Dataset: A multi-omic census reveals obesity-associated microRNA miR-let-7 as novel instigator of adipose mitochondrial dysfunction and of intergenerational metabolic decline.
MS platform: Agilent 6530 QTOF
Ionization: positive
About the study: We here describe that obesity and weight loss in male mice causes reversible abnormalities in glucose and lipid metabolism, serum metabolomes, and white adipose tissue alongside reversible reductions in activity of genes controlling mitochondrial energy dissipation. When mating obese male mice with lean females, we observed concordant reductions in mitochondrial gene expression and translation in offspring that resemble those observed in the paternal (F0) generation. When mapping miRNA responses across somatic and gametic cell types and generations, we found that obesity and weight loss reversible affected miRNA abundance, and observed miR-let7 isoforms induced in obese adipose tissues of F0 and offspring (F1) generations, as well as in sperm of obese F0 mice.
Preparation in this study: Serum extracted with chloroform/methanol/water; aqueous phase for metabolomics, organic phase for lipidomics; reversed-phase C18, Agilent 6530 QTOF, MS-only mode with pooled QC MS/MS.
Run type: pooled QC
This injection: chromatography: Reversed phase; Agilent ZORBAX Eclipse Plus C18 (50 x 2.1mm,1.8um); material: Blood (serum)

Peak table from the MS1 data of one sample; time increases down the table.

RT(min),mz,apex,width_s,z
2.14,110.007,1.1e3,2,-
2.14,367.149,1.1e3,4,-
2.14,511.175,9.1e2,2,-
2.14,215.141,7.2e2,3,-
2.14,575.128,2.2e3,2,-
2.14,159.023,1.8e3,4,-
2.14,308.044,1.0e3,3,-
2.14,129.064,7.4e2,4,-
2.14,576.123,7.0e2,2,-
2.15,389.131,7.4e2,3,-
2.16,404.128,2.5e3,4,-
2.16,159.027,1.5e3,3,-
2.16,109.076,8.9e2,7,-
2.16,144.060,8.4e2,3,-
2.16,90.508,7.3e2,5,-
2.16,293.073,7.8e2,3,-
2.16,309.044,7.7e2,5,-
2.17,162.111,1.0e3,7,-
2.17,130.525,8.4e2,12,-
2.17,154.970,1.2e3,5,-
2.17,130.969,8.0e2,3,-
2.18,151.035,1.1e3,14,-
2.18,234.134,1.6e3,4,-
2.18,174.954,7.7e2,10,-
2.18,184.983,7.1e2,2,-
2.18,72.081,6.9e2,3,-
2.19,110.010,1.3e3,6,-
2.19,207.986,8.1e2,16,-
2.19,164.074,4.2e3,2,-
2.19,182.084,1.1e3,5,-
2.19,146.074,8.3e2,4,-
2.20,136.051,2.5e3,5,-
2.21,326.086,1.1e3,3,-
2.21,236.935,7.1e2,4,-
2.21,181.986,9.9e2,16,-
2.21,180.992,9.1e2,3,-
2.22,223.990,1.1e3,9,-
2.22,263.076,7.2e2,2,-
2.22,117.057,7.0e2,8,-
2.22,441.296,6.9e2,8,-
